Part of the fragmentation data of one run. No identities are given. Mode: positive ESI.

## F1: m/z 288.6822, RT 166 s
[70.063, 99]; [86.097, 115]; [110.073, 591]; [116.067, 227]; [127.108, 78]; [159.090, 71]; [166.059, 94]; [175.061, 78]; [178.136, 502]; [184.168, 163]; [184.833, 82]; [186.049, 82]; [193.078, 80]; [197.066, 73]; [199.022, 73]; [223.157, 999]; [224.170, 73]; [251.153, 447]

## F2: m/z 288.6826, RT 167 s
[70.067, 68]; [83.054, 85]; [84.080, 57]; [91.051, 65]; [95.060, 135]; [110.071, 999]; [111.043, 54]; [116.069, 119]; [119.048, 53]; [138.064, 54]; [159.066, 45]; [178.132, 296]; [179.135, 165]; [184.167, 88]; [206.125, 112]; [223.159, 357]; [246.108, 54]; [251.151, 86]

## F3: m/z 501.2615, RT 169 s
[70.060, 151]; [136.071, 155]; [155.082, 327]; [183.150, 226]; [184.079, 133]; [204.137, 158]; [211.143, 137]; [213.090, 320]; [217.135, 180]; [230.116, 999]; [245.132, 198]; [252.134, 435]; [261.122, 219]; [269.163, 147]; [284.135, 133]; [337.218, 686]; [387.730, 155]; [399.199, 165]

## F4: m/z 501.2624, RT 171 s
[70.064, 124]; [136.078, 118]; [155.081, 392]; [183.146, 300]; [184.076, 155]; [213.088, 338]; [217.132, 202]; [229.096, 251]; [230.115, 999]; [231.115, 144]; [233.129, 169]; [240.170, 148]; [245.128, 138]; [252.138, 290]; [261.125, 119]; [269.160, 90]; [301.195, 98]; [337.226, 398]

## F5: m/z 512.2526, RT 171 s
[70.066, 194]; [136.074, 819]; [137.077, 306]; [217.137, 999]; [218.130, 432]; [229.152, 257]; [230.114, 342]; [245.124, 185]; [252.097, 252]; [273.124, 211]; [287.141, 189]; [290.152, 248]; [337.221, 301]; [359.204, 932]; [364.201, 248]; [386.188, 198]; [438.691, 239]; [502.262, 248]

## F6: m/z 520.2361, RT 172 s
[136.072, 273]; [276.130, 180]; [282.108, 213]; [310.147, 243]; [338.660, 228]; [391.681, 423]; [392.178, 471]; [392.677, 236]; [394.198, 281]; [422.201, 210]; [423.184, 210]; [430.182, 273]; [430.664, 247]; [462.718, 217]; [467.726, 262]; [475.726, 999]; [476.221, 744]; [476.719, 273]

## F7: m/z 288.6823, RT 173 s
[70.065, 204]; [91.051, 95]; [93.039, 70]; [95.059, 157]; [110.072, 999]; [111.070, 115]; [116.070, 144]; [135.077, 70]; [149.106, 95]; [178.133, 360]; [179.139, 107]; [184.171, 245]; [190.079, 72]; [221.106, 80]; [223.156, 869]; [224.160, 138]; [241.801, 70]; [251.149, 220]

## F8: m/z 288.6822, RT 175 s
[70.066, 184]; [83.060, 84]; [86.094, 78]; [95.060, 86]; [110.071, 999]; [156.081, 78]; [159.066, 127]; [162.014, 119]; [172.080, 89]; [178.137, 122]; [184.167, 84]; [188.089, 92]; [206.125, 132]; [223.154, 537]; [229.165, 92]; [251.152, 275]; [257.122, 95]; [287.152, 97]

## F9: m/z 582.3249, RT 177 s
[89.055, 99]; [144.075, 147]; [177.113, 102]; [185.102, 126]; [187.111, 96]; [223.078, 102]; [230.150, 99]; [278.140, 96]; [286.137, 105]; [294.926, 102]; [319.808, 111]; [326.226, 93]; [386.162, 105]; [428.247, 132]; [476.284, 111]; [523.178, 96]; [579.300, 123]; [582.321, 999]

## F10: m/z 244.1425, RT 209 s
[89.037, 173]; [146.063, 248]; [158.061, 421]; [159.066, 999]; [160.071, 729]; [160.994, 162]; [162.051, 319]; [163.063, 432]; [172.076, 799]; [173.043, 167]; [174.054, 216]; [175.061, 389]; [176.062, 162]; [183.070, 373]; [184.080, 497]; [212.105, 686]; [216.100, 265]; [226.117, 194]

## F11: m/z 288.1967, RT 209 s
[131.004, 101]; [146.056, 86]; [156.079, 82]; [159.067, 400]; [162.053, 146]; [172.077, 292]; [173.069, 95]; [175.062, 282]; [184.074, 304]; [188.063, 184]; [199.094, 86]; [200.067, 140]; [240.139, 82]; [249.131, 82]; [269.178, 95]; [270.180, 472]; [286.183, 441]; [288.193, 999]

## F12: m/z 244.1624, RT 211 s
[101.949, 145]; [122.100, 150]; [130.065, 145]; [146.056, 178]; [158.061, 150]; [159.068, 999]; [160.070, 251]; [172.074, 772]; [173.077, 217]; [174.060, 174]; [184.073, 516]; [185.079, 193]; [186.092, 212]; [188.063, 140]; [194.009, 140]; [202.082, 140]; [213.111, 299]; [242.156, 352]

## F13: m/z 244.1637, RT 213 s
[104.051, 71]; [131.067, 60]; [153.071, 71]; [158.059, 193]; [159.068, 999]; [160.069, 73]; [168.098, 80]; [172.079, 193]; [173.080, 111]; [175.063, 160]; [176.075, 89]; [177.083, 60]; [183.061, 62]; [184.079, 497]; [188.063, 76]; [202.091, 71]; [227.085, 76]; [242.161, 76]

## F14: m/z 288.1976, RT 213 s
[104.051, 209]; [156.076, 189]; [159.070, 999]; [160.068, 196]; [162.071, 287]; [172.075, 535]; [175.065, 587]; [183.067, 281]; [184.072, 202]; [186.085, 313]; [188.071, 418]; [193.000, 183]; [198.084, 268]; [201.086, 235]; [226.116, 202]; [270.185, 960]; [284.198, 202]; [286.185, 757]

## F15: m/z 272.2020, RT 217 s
[131.070, 64]; [146.060, 75]; [159.069, 415]; [160.073, 95]; [172.073, 253]; [173.081, 69]; [175.062, 144]; [184.073, 529]; [185.081, 168]; [186.089, 150]; [187.091, 69]; [191.099, 84]; [198.087, 97]; [202.082, 90]; [226.087, 52]; [267.965, 54]; [270.187, 674]; [272.201, 999]

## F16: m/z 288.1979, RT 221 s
[129.071, 87]; [130.069, 75]; [132.049, 79]; [146.062, 116]; [158.057, 124]; [159.070, 390]; [160.073, 89]; [162.055, 135]; [172.072, 97]; [175.060, 112]; [183.061, 73]; [184.077, 141]; [198.089, 338]; [212.110, 139]; [270.184, 218]; [271.189, 135]; [286.180, 423]; [288.197, 999]

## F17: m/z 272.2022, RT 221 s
[87.952, 33]; [146.063, 35]; [156.101, 38]; [159.068, 354]; [168.082, 137]; [172.075, 158]; [175.065, 87]; [177.074, 44]; [184.075, 187]; [185.082, 129]; [186.090, 78]; [188.069, 36]; [199.093, 75]; [200.129, 46]; [212.107, 35]; [230.189, 47]; [270.187, 391]; [272.201, 999]

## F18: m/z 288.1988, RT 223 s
[156.082, 84]; [159.069, 480]; [160.074, 89]; [162.055, 136]; [172.075, 204]; [174.059, 97]; [175.066, 136]; [176.066, 65]; [184.077, 148]; [185.076, 63]; [186.057, 188]; [188.070, 126]; [198.089, 136]; [199.100, 115]; [203.179, 66]; [270.186, 303]; [286.180, 384]; [288.196, 999]

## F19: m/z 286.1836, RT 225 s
[129.066, 54]; [146.063, 98]; [159.069, 479]; [160.068, 119]; [172.075, 142]; [175.065, 211]; [183.070, 70]; [184.074, 208]; [185.085, 77]; [186.064, 178]; [189.069, 74]; [198.091, 208]; [199.097, 81]; [231.079, 65]; [240.229, 186]; [268.153, 56]; [270.185, 239]; [286.182, 999]

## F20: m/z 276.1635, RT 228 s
[132.057, 126]; [155.064, 126]; [158.055, 115]; [159.069, 186]; [160.065, 115]; [162.055, 186]; [166.063, 99]; [172.079, 162]; [175.067, 624]; [176.066, 249]; [178.051, 150]; [187.096, 190]; [191.064, 146]; [201.131, 138]; [266.975, 107]; [273.204, 194]; [274.182, 999]; [276.167, 280]

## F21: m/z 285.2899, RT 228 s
[145.056, 213]; [158.059, 284]; [159.069, 590]; [160.070, 295]; [168.071, 213]; [172.074, 218]; [174.051, 207]; [175.066, 289]; [176.075, 213]; [183.067, 246]; [184.077, 459]; [186.061, 633]; [198.092, 726]; [200.068, 295]; [226.116, 257]; [240.137, 459]; [240.233, 999]; [270.181, 371]

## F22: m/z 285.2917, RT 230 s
[87.099, 103]; [146.063, 114]; [159.068, 952]; [162.054, 149]; [172.076, 223]; [175.061, 243]; [183.059, 158]; [184.076, 462]; [185.084, 167]; [186.060, 230]; [188.069, 201]; [191.038, 107]; [198.097, 254]; [199.098, 161]; [240.146, 116]; [240.233, 616]; [241.234, 98]; [270.185, 999]

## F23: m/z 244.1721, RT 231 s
[120.040, 31]; [145.051, 33]; [147.061, 41]; [158.060, 24]; [159.070, 302]; [160.071, 88]; [172.076, 205]; [173.083, 63]; [174.085, 28]; [175.063, 126]; [176.075, 29]; [184.074, 94]; [185.080, 72]; [186.057, 39]; [198.088, 29]; [202.086, 43]; [242.153, 84]; [244.170, 999]

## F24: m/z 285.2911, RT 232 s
[104.051, 219]; [158.060, 238]; [159.065, 620]; [172.072, 355]; [173.078, 269]; [174.062, 261]; [175.063, 457]; [183.073, 261]; [184.074, 987]; [185.088, 222]; [186.056, 706]; [196.074, 238]; [198.092, 535]; [200.071, 222]; [212.108, 453]; [226.121, 215]; [240.232, 999]; [270.186, 297]

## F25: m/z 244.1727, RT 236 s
[130.060, 18]; [144.044, 23]; [158.062, 35]; [159.067, 645]; [160.072, 68]; [168.080, 67]; [172.076, 224]; [173.080, 71]; [175.061, 20]; [184.077, 320]; [185.082, 260]; [186.084, 41]; [198.101, 16]; [199.098, 16]; [242.154, 305]; [244.171, 999]

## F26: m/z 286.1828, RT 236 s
[158.064, 113]; [159.067, 746]; [162.058, 274]; [172.073, 387]; [174.050, 116]; [175.063, 369]; [176.066, 121]; [183.068, 143]; [184.077, 326]; [185.081, 118]; [186.059, 221]; [188.072, 100]; [198.091, 759]; [200.069, 143]; [226.128, 115]; [240.231, 404]; [268.162, 126]; [286.182, 999]

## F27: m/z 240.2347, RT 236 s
[158.063, 51]; [159.066, 142]; [168.080, 91]; [169.083, 21]; [172.075, 143]; [183.064, 30]; [184.074, 999]; [185.083, 406]; [186.090, 80]; [187.085, 23]; [198.091, 61]; [199.085, 22]; [240.237, 23]

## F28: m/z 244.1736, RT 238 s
[130.064, 22]; [145.052, 13]; [159.069, 481]; [160.073, 63]; [172.076, 161]; [173.081, 34]; [184.077, 14]; [242.157, 12]; [244.172, 999]

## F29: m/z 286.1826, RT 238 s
[132.042, 125]; [146.061, 110]; [158.057, 410]; [159.068, 879]; [160.076, 233]; [162.055, 150]; [172.076, 369]; [174.054, 121]; [175.063, 538]; [184.074, 450]; [186.059, 248]; [187.061, 130]; [198.089, 906]; [199.103, 214]; [202.091, 118]; [240.232, 276]; [284.193, 126]; [286.179, 999]

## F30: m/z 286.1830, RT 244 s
[144.047, 47]; [146.060, 43]; [158.059, 70]; [159.068, 453]; [160.077, 47]; [162.058, 174]; [172.077, 137]; [175.062, 130]; [183.068, 56]; [184.076, 194]; [185.079, 97]; [186.059, 136]; [188.071, 87]; [198.090, 310]; [199.094, 100]; [226.123, 38]; [240.231, 178]; [286.180, 999]

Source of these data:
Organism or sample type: Pseudomonas aeruginosa
MS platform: microTOF LC
Preparation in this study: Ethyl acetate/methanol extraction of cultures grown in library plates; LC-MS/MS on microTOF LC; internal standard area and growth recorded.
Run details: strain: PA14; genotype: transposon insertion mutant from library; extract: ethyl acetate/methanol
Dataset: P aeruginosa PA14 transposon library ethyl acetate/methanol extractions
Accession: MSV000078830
